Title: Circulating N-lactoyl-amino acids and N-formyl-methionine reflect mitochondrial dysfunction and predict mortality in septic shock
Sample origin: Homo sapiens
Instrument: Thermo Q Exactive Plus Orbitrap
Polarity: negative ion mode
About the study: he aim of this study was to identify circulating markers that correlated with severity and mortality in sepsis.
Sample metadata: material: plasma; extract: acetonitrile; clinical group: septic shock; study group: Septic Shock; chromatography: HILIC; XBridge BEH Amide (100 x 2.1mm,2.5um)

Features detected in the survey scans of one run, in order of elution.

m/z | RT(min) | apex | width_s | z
166.984 | 3.32 | 1.2e5 | 17 | -
253.942 | 3.32 | 9.0e4 | 28 | -
202.032 | 3.32 | 4.5e4 | 6 | -
300.968 | 3.32 | 4.3e4 | 15 | -
255.114 | 3.32 | 3.4e4 | 12 | -
275.982 | 3.34 | 5.2e4 | 12 | -
259.921 | 3.34 | 4.8e4 | 31 | -
236.928 | 3.34 | 4.5e4 | 37 | -
77.015 | 3.34 | 4.4e4 | 19 | -
222.991 | 3.34 | 4.1e4 | 26 | -
250.945 | 3.34 | 4.1e4 | 14 | -
258.921 | 3.36 | 2.9e5 | 26 | -
276.932 | 3.36 | 1.5e5 | 24 | -
346.093 | 3.36 | 9.5e4 | 9 | -
286.912 | 3.36 | 7.8e4 | 17 | -
232.925 | 3.36 | 6.9e4 | 20 | -
310.116 | 3.36 | 6.2e4 | 9 | -
367.055 | 3.36 | 4.2e4 | 7 | -
257.925 | 3.40 | 6.6e4 | 25 | -
260.918 | 3.40 | 3.4e4 | 20 | -
245.078 | 3.42 | 4.1e5 | 10 | 1
385.029 | 3.42 | 6.0e4 | 10 | -
282.052 | 3.42 | 4.2e4 | 7 | -
305.099 | 3.42 | 3.9e4 | 9 | -
185.022 | 3.44 | 2.0e5 | 13 | -
253.020 | 3.44 | 7.5e4 | 16 | -
187.019 | 3.44 | 6.7e4 | 11 | -
158.119 | 3.44 | 3.9e4 | 10 | -
135.012 | 3.44 | 3.2e4 | 15 | -
114.031 | 3.47 | 1.3e5 | 10 | -
193.013 | 3.47 | 8.6e4 | 10 | -
97.005 | 3.47 | 7.1e4 | 10 | -
137.036 | 3.49 | 1.2e5 | 11 | -
257.078 | 3.49 | 1.1e5 | 10 | -
293.055 | 3.49 | 1.1e5 | 9 | -
248.024 | 3.49 | 1.0e5 | 11 | -
356.175 | 3.51 | 3.7e4 | 11 | -
295.052 | 3.51 | 3.6e4 | 9 | -
411.108 | 3.51 | 3.6e4 | 9 | -
619.289 | 3.53 | 3.2e5 | 6 | 1
599.321 | 3.53 | 6.7e4 | 8 | -
215.015 | 3.55 | 2.2e5 | 9 | -
597.306 | 3.55 | 9.0e4 | 6 | -
595.289 | 3.57 | 1.7e5 | 5 | 1
199.954 | 3.57 | 1.2e5 | 25 | -
344.157 | 3.57 | 1.1e5 | 8 | 2
217.012 | 3.57 | 7.7e4 | 10 | -
332.077 | 3.57 | 4.7e4 | 8 | -
324.676 | 3.57 | 4.0e4 | 6 | -
330.676 | 3.57 | 3.4e4 | 9 | -
197.958 | 3.59 | 2.4e5 | 26 | -
526.248 | 3.59 | 8.0e4 | 9 | 1
200.951 | 3.59 | 7.1e4 | 36 | -
311.668 | 3.59 | 4.0e4 | 6 | -
100.946 | 3.59 | 3.7e4 | 13 | -
836.675 | 3.59 | 3.4e4 | 15 | -
183.052 | 3.59 | 3.4e4 | 9 | -
278.055 | 3.59 | 3.0e4 | 6 | -
243.135 | 3.61 | 7.3e5 | 6 | 1
262.621 | 3.61 | 2.2e5 | 8 | 2
739.803 | 3.61 | 1.6e5 | 9 | 1
180.053 | 3.61 | 1.1e5 | 9 | -
264.626 | 3.61 | 4.9e4 | 5 | -
217.062 | 3.61 | 4.8e4 | 18 | -
138.988 | 3.61 | 4.3e4 | 16 | -
252.088 | 3.64 | 1.2e5 | 6 | -
144.970 | 3.64 | 1.1e5 | 27 | -
197.973 | 3.64 | 8.1e4 | 29 | -
317.668 | 3.64 | 7.2e4 | 9 | -
302.928 | 3.64 | 5.0e4 | 16 | -
462.178 | 3.64 | 3.6e4 | 7 | -
837.340 | 3.64 | 3.1e4 | 24 | -
162.839 | 3.66 | 6.1e5 | 12 | -
160.842 | 3.66 | 6.0e5 | 12 | -
140.976 | 3.66 | 3.6e5 | 26 | 1
164.836 | 3.66 | 1.7e5 | 5 | -
195.976 | 3.66 | 1.7e5 | 28 | -
611.380 | 3.66 | 1.5e5 | 6 | 1
193.979 | 3.66 | 1.3e5 | 27 | -
99.926 | 3.66 | 7.8e4 | 26 | -
242.961 | 3.66 | 6.6e4 | 23 | -
106.923 | 3.66 | 5.5e4 | 27 | -
323.668 | 3.66 | 4.9e4 | 8 | -
167.035 | 3.66 | 4.5e4 | 15 | -
304.660 | 3.66 | 4.3e4 | 9 | -
91.967 | 3.66 | 4.2e4 | 18 | -
364.173 | 3.66 | 4.2e4 | 5 | -
839.336 | 3.66 | 3.0e4 | 14 | -
785.002 | 3.66 | 3.0e4 | 15 | -
72.943 | 3.68 | 5.6e5 | 26 | -
70.946 | 3.68 | 5.6e5 | 26 | -
299.081 | 3.68 | 4.2e5 | 6 | 1
139.985 | 3.68 | 4.0e5 | 10 | -
87.973 | 3.68 | 3.1e5 | 27 | -
127.015 | 3.68 | 2.6e5 | 17 | -
74.025 | 3.68 | 2.3e5 | 14 | -
288.779 | 3.68 | 2.2e5 | 16 | -
126.031 | 3.68 | 2.0e5 | 16 | -
89.970 | 3.68 | 2.0e5 | 26 | -
264.101 | 3.68 | 1.9e5 | 7 | -
127.051 | 3.68 | 1.5e5 | 6 | -
74.940 | 3.68 | 1.4e5 | 19 | -
287.078 | 3.68 | 1.3e5 | 7 | -
125.946 | 3.68 | 8.8e4 | 26 | -
290.776 | 3.68 | 8.2e4 | 11 | -
310.660 | 3.68 | 8.1e4 | 11 | 2
108.920 | 3.68 | 6.7e4 | 25 | -
838.005 | 3.68 | 5.1e4 | 22 | -
138.056 | 3.68 | 5.1e4 | 15 | -
168.030 | 3.68 | 4.1e4 | 9 | -
197.022 | 3.68 | 4.0e4 | 13 | -
153.031 | 3.68 | 3.8e4 | 30 | -
248.980 | 3.68 | 3.2e4 | 7 | -
116.035 | 3.70 | 5.1e5 | 12 | 1
131.035 | 3.70 | 4.8e5 | 12 | -
112.999 | 3.70 | 4.6e5 | 12 | 1
128.035 | 3.70 | 4.2e5 | 11 | -
166.018 | 3.70 | 3.9e5 | 7 | -
145.051 | 3.70 | 3.2e5 | 11 | -
144.067 | 3.70 | 3.0e5 | 7 | -
105.019 | 3.70 | 2.5e5 | 12 | -
286.115 | 3.70 | 2.1e5 | 9 | 2
222.077 | 3.70 | 2.1e5 | 5 | -
159.066 | 3.70 | 2.0e5 | 11 | -
196.029 | 3.70 | 2.0e5 | 7 | -
173.082 | 3.70 | 2.0e5 | 11 | -
72.993 | 3.70 | 2.0e5 | 24 | -
119.045 | 3.70 | 2.0e5 | 12 | -
187.098 | 3.70 | 1.6e5 | 12 | -
336.160 | 3.70 | 1.6e5 | 7 | 2
112.015 | 3.70 | 1.5e5 | 15 | -
337.168 | 3.70 | 1.4e5 | 6 | 2
167.066 | 3.70 | 1.4e5 | 9 | -
108.030 | 3.70 | 1.3e5 | 11 | -
123.049 | 3.70 | 9.5e4 | 14 | -
257.176 | 3.70 | 9.3e4 | 7 | -
220.062 | 3.70 | 9.1e4 | 6 | -
123.949 | 3.70 | 8.9e4 | 29 | -
307.049 | 3.70 | 8.8e4 | 7 | -
201.113 | 3.70 | 8.8e4 | 9 | -
319.059 | 3.70 | 7.6e4 | 6 | -
171.066 | 3.70 | 7.0e4 | 21 | -
107.050 | 3.70 | 6.6e4 | 7 | -
157.051 | 3.70 | 6.1e4 | 25 | -
121.033 | 3.70 | 5.5e4 | 7 | -
156.067 | 3.70 | 5.3e4 | 20 | -
123.009 | 3.70 | 4.6e4 | 9 | -
185.082 | 3.70 | 4.3e4 | 35 | -
120.049 | 3.70 | 4.0e4 | 13 | -
126.056 | 3.70 | 3.7e4 | 26 | -
105.053 | 3.72 | 6.2e5 | 6 | -
129.036 | 3.72 | 6.2e5 | 5 | -
129.056 | 3.72 | 6.1e5 | 26 | -
183.139 | 3.72 | 4.7e5 | 6 | 1
151.007 | 3.72 | 4.4e5 | 5 | -
207.014 | 3.72 | 4.3e5 | 12 | -
142.051 | 3.72 | 4.1e5 | 12 | 1
88.004 | 3.72 | 4.1e5 | 14 | -
147.066 | 3.72 | 4.0e5 | 5 | -
144.030 | 3.72 | 3.8e5 | 6 | -
252.063 | 3.72 | 3.8e5 | 5 | -
158.082 | 3.72 | 3.3e5 | 6 | -
79.957 | 3.72 | 3.2e5 | 5 | -
283.265 | 3.72 | 3.0e5 | 26 | -
220.115 | 3.72 | 2.8e5 | 4 | -
132.055 | 3.72 | 2.7e5 | 5 | -
145.014 | 3.72 | 2.5e5 | 12 | -
159.030 | 3.72 | 2.4e5 | 6 | -
275.095 | 3.72 | 2.2e5 | 6 | -
167.108 | 3.72 | 2.1e5 | 5 | -
481.245 | 3.72 | 1.8e5 | 7 | -
130.051 | 3.72 | 1.7e5 | 19 | -
186.114 | 3.72 | 1.5e5 | 5 | -
281.249 | 3.72 | 1.4e5 | 17 | -
208.062 | 3.72 | 1.4e5 | 6 | -
225.077 | 3.72 | 1.4e5 | 4 | -
128.040 | 3.72 | 1.4e5 | 5 | -
211.098 | 3.72 | 1.2e5 | 5 | -
143.035 | 3.72 | 1.2e5 | 9 | -
143.071 | 3.72 | 1.2e5 | 44 | -
231.992 | 3.72 | 1.2e5 | 5 | -
206.018 | 3.72 | 1.2e5 | 14 | -
152.002 | 3.72 | 1.1e5 | 5 | -
112.040 | 3.72 | 1.1e5 | 39 | -
279.233 | 3.72 | 1.1e5 | 16 | -
240.984 | 3.72 | 1.1e5 | 4 | -
312.629 | 3.72 | 1.0e5 | 6 | -
99.045 | 3.72 | 1.0e5 | 6 | -
189.004 | 3.72 | 1.0e5 | 10 | -
273.008 | 3.72 | 9.1e4 | 6 | -
228.043 | 3.72 | 8.9e4 | 5 | -
277.002 | 3.72 | 8.4e4 | 5 | -
269.176 | 3.72 | 7.9e4 | 5 | -
167.046 | 3.72 | 7.8e4 | 14 | -
357.083 | 3.72 | 7.7e4 | 7 | -
224.057 | 3.72 | 7.1e4 | 5 | -
295.051 | 3.72 | 6.8e4 | 6 | -
269.212 | 3.72 | 6.3e4 | 29 | -
141.031 | 3.72 | 5.9e4 | 35 | -
88.041 | 3.72 | 5.7e4 | 28 | -
317.114 | 3.72 | 5.1e4 | 6 | -
303.233 | 3.72 | 4.5e4 | 11 | -
145.087 | 3.72 | 4.5e4 | 15 | -
90.011 | 3.72 | 4.3e4 | 7 | -
241.218 | 3.72 | 4.0e4 | 25 | -
197.068 | 3.74 | 5.2e5 | 12 | 1
115.040 | 3.74 | 5.1e5 | 16 | -
251.021 | 3.74 | 4.2e5 | 6 | -
249.061 | 3.74 | 2.5e5 | 5 | -
180.034 | 3.74 | 2.2e5 | 5 | -
284.991 | 3.74 | 2.1e5 | 7 | -
210.033 | 3.74 | 2.1e5 | 6 | -
195.033 | 3.74 | 1.8e5 | 6 | -
328.998 | 3.74 | 1.8e5 | 9 | -
250.025 | 3.74 | 1.6e5 | 6 | -
254.040 | 3.74 | 1.4e5 | 6 | -
122.025 | 3.74 | 1.1e5 | 48 | -
253.145 | 3.74 | 1.1e5 | 9 | -
328.002 | 3.74 | 1.1e5 | 7 | -
316.660 | 3.74 | 1.1e5 | 11 | 2
326.088 | 3.74 | 9.8e4 | 6 | -
111.045 | 3.74 | 9.8e4 | 7 | -
297.028 | 3.74 | 9.6e4 | 5 | -
231.050 | 3.74 | 8.7e4 | 5 | -
158.046 | 3.74 | 8.6e4 | 7 | -
252.080 | 3.74 | 8.1e4 | 5 | -
253.083 | 3.74 | 7.7e4 | 5 | -
171.103 | 3.74 | 7.3e4 | 53 | -
267.035 | 3.74 | 6.6e4 | 19 | -
187.061 | 3.74 | 6.4e4 | 24 | -
288.010 | 3.74 | 6.3e4 | 5 | -
337.058 | 3.74 | 6.2e4 | 6 | -
231.068 | 3.74 | 6.0e4 | 5 | -
297.652 | 3.74 | 6.0e4 | 10 | -
332.017 | 3.74 | 5.6e4 | 5 | -
234.081 | 3.74 | 5.5e4 | 5 | -
253.218 | 3.74 | 5.5e4 | 7 | -
91.051 | 3.74 | 4.7e4 | 34 | -
227.202 | 3.74 | 4.5e4 | 23 | -
297.244 | 3.74 | 4.2e4 | 12 | -
123.020 | 3.74 | 4.1e4 | 33 | -
139.051 | 3.74 | 3.2e4 | 7 | -
199.805 | 3.76 | 4.2e5 | 5 | -
139.007 | 3.76 | 2.1e5 | 5 | -
103.075 | 3.76 | 1.2e5 | 7 | -
406.976 | 3.76 | 9.9e4 | 7 | -
303.012 | 3.76 | 9.9e4 | 10 | -
278.938 | 3.76 | 7.6e4 | 25 | -
182.950 | 3.76 | 6.5e4 | 7 | -
118.970 | 3.76 | 5.6e4 | 28 | -
157.062 | 3.76 | 4.0e4 | 28 | -
116.072 | 3.76 | 3.5e4 | 24 | -
274.003 | 3.78 | 4.4e5 | 5 | -
233.084 | 3.78 | 3.0e5 | 9 | -
100.004 | 3.78 | 2.6e5 | 9 | -
305.055 | 3.78 | 2.2e5 | 7 | -
230.997 | 3.78 | 2.1e5 | 5 | -
243.160 | 3.78 | 1.9e5 | 9 | -
479.229 | 3.78 | 1.6e5 | 6 | -
128.047 | 3.78 | 1.5e5 | 7 | -
307.119 | 3.78 | 1.4e5 | 6 | -
500.279 | 3.78 | 1.3e5 | 6 | -
303.002 | 3.78 | 1.1e5 | 11 | -
236.103 | 3.78 | 1.1e5 | 8 | -
93.035 | 3.78 | 9.1e4 | 9 | -
290.644 | 3.78 | 8.4e4 | 10 | -
137.987 | 3.78 | 7.5e4 | 5 | -
150.056 | 3.78 | 6.5e4 | 12 | -
118.041 | 3.78 | 6.5e4 | 21 | -
232.088 | 3.78 | 5.9e4 | 6 | -
259.013 | 3.78 | 5.2e4 | 6 | -
92.958 | 3.78 | 5.1e4 | 6 | -
136.052 | 3.78 | 3.7e4 | 20 | -
223.082 | 3.78 | 3.7e4 | 9 | -
232.976 | 3.80 | 3.0e5 | 5 | -
303.652 | 3.80 | 1.3e5 | 11 | -
312.073 | 3.80 | 1.3e5 | 5 | -
345.156 | 3.80 | 1.1e5 | 6 | -
325.166 | 3.80 | 1.1e5 | 7 | -
323.134 | 3.80 | 9.5e4 | 7 | -
143.131 | 3.80 | 8.9e4 | 5 | -
289.189 | 3.80 | 7.7e4 | 5 | -
136.040 | 3.80 | 7.2e4 | 15 | -
130.087 | 3.80 | 7.0e4 | 10 | -
597.365 | 3.80 | 6.9e4 | 6 | -
327.163 | 3.80 | 6.8e4 | 5 | -
113.061 | 3.80 | 6.2e4 | 26 | -
168.042 | 3.80 | 4.5e4 | 6 | -
97.030 | 3.80 | 3.8e4 | 28 | -
135.895 | 3.82 | 5.4e5 | 14 | -
132.900 | 3.82 | 2.3e5 | 14 | -
144.103 | 3.82 | 2.3e5 | 6 | -
100.023 | 3.82 | 1.1e5 | 5 | -
248.064 | 3.82 | 9.1e4 | 17 | -
197.046 | 3.82 | 7.3e4 | 9 | -
154.062 | 3.82 | 5.4e4 | 13 | -
87.020 | 3.82 | 5.4e4 | 20 | -
132.946 | 3.82 | 5.1e4 | 43 | -
144.013 | 3.82 | 5.1e4 | 5 | -
631.242 | 3.82 | 4.9e4 | 5 | -
311.912 | 3.82 | 4.6e4 | 13 | -
280.938 | 3.82 | 4.1e4 | 14 | -
208.935 | 3.84 | 6.6e5 | 9 | -
116.929 | 3.84 | 6.5e5 | 10 | -
252.942 | 3.84 | 5.1e5 | 15 | -
160.936 | 3.84 | 4.7e5 | 6 | -
345.165 | 3.84 | 4.2e5 | 6 | 2
262.039 | 3.84 | 3.9e5 | 6 | -
174.964 | 3.84 | 2.7e5 | 18 | 1
210.932 | 3.84 | 2.6e5 | 9 | -
242.044 | 3.84 | 2.6e5 | 9 | -
539.250 | 3.84 | 2.2e5 | 6 | -
254.939 | 3.84 | 2.2e5 | 15 | -
181.072 | 3.84 | 1.9e5 | 8 | -
137.892 | 3.84 | 1.8e5 | 14 | -
309.652 | 3.84 | 1.7e5 | 11 | 2
238.913 | 3.84 | 1.6e5 | 6 | -
234.931 | 3.84 | 1.6e5 | 11 | -
296.644 | 3.84 | 1.3e5 | 11 | -
222.968 | 3.84 | 1.2e5 | 15 | -
179.056 | 3.84 | 1.2e5 | 9 | -
163.007 | 3.84 | 1.2e5 | 9 | -
157.028 | 3.84 | 1.2e5 | 10 | -
159.939 | 3.84 | 1.1e5 | 6 | -
121.051 | 3.84 | 1.1e5 | 8 | -
175.025 | 3.84 | 8.8e4 | 15 | -
244.041 | 3.84 | 8.4e4 | 8 | -
291.084 | 3.84 | 8.3e4 | 9 | -
117.929 | 3.84 | 7.5e4 | 16 | -
209.934 | 3.84 | 7.2e4 | 10 | -
231.046 | 3.84 | 7.1e4 | 8 | -
315.652 | 3.84 | 6.7e4 | 10 | -
286.912 | 3.84 | 6.5e4 | 6 | -
214.997 | 3.84 | 6.0e4 | 15 | -
275.036 | 3.84 | 5.9e4 | 17 | -
314.151 | 3.84 | 4.6e4 | 14 | -
138.890 | 3.84 | 3.8e4 | 14 | -
269.032 | 3.84 | 3.8e4 | 5 | -
259.113 | 3.84 | 3.7e4 | 5 | -
398.105 | 3.84 | 3.6e4 | 15 | -
373.102 | 3.84 | 3.6e4 | 15 | -
78.959 | 3.84 | 3.5e4 | 6 | -
127.077 | 3.84 | 3.3e4 | 17 | -
123.902 | 3.84 | 3.3e4 | 16 | -
202.961 | 3.84 | 3.1e4 | 9 | -
96.970 | 3.86 | 7.1e5 | 21 | -
213.017 | 3.86 | 6.2e5 | 9 | -
224.028 | 3.86 | 5.2e5 | 9 | -
276.978 | 3.86 | 4.0e5 | 13 | -
336.073 | 3.86 | 3.5e5 | 6 | -
162.843 | 3.86 | 3.4e5 | 15 | -
220.971 | 3.86 | 3.0e5 | 16 | -
164.840 | 3.86 | 2.9e5 | 15 | -
195.053 | 3.86 | 2.9e5 | 5 | -
343.995 | 3.86 | 2.7e5 | 11 | -
115.015 | 3.86 | 2.6e5 | 16 | -
269.067 | 3.86 | 2.5e5 | 5 | -
509.276 | 3.86 | 2.5e5 | 5 | -
131.071 | 3.86 | 1.9e5 | 15 | -
219.037 | 3.86 | 1.9e5 | 10 | -
147.047 | 3.86 | 1.8e5 | 9 | -
215.015 | 3.86 | 1.7e5 | 10 | -
142.087 | 3.86 | 1.7e5 | 10 | -
278.975 | 3.86 | 1.7e5 | 15 | -
229.049 | 3.86 | 1.7e5 | 9 | -
303.050 | 3.86 | 1.5e5 | 6 | -
195.906 | 3.86 | 1.4e5 | 9 | -
302.644 | 3.86 | 1.3e5 | 11 | 2
371.105 | 3.86 | 1.3e5 | 20 | -
332.077 | 3.86 | 1.2e5 | 6 | -
166.835 | 3.86 | 1.2e5 | 14 | -
193.035 | 3.86 | 1.2e5 | 6 | -
235.068 | 3.86 | 1.2e5 | 10 | -
251.946 | 3.86 | 1.1e5 | 16 | -
275.982 | 3.86 | 1.1e5 | 13 | -
308.644 | 3.86 | 9.0e4 | 8 | -
298.043 | 3.86 | 8.9e4 | 5 | -
355.068 | 3.86 | 8.8e4 | 6 | -
537.235 | 3.86 | 8.8e4 | 5 | -
251.095 | 3.86 | 8.5e4 | 5 | -
226.024 | 3.86 | 8.3e4 | 9 | -
289.637 | 3.86 | 7.3e4 | 8 | -
221.035 | 3.86 | 5.7e4 | 10 | -
356.916 | 3.86 | 5.4e4 | 31 | -
471.260 | 3.86 | 5.3e4 | 8 | -
183.016 | 3.86 | 4.7e4 | 10 | -
473.276 | 3.86 | 4.7e4 | 6 | -
303.136 | 3.86 | 4.7e4 | 6 | -
411.056 | 3.86 | 4.5e4 | 8 | -
135.971 | 3.86 | 4.2e4 | 18 | -
300.068 | 3.86 | 4.2e4 | 15 | -
156.044 | 3.86 | 4.1e4 | 13 | -
236.953 | 3.86 | 3.5e4 | 12 | -
217.012 | 3.86 | 3.4e4 | 14 | -
321.966 | 3.86 | 3.3e4 | 6 | -
477.187 | 3.86 | 3.2e4 | 8 | -
201.027 | 3.88 | 3.9e5 | 15 | 1
158.021 | 3.88 | 2.6e5 | 17 | 1
267.074 | 3.88 | 2.3e5 | 8 | -
308.078 | 3.88 | 1.6e5 | 5 | -
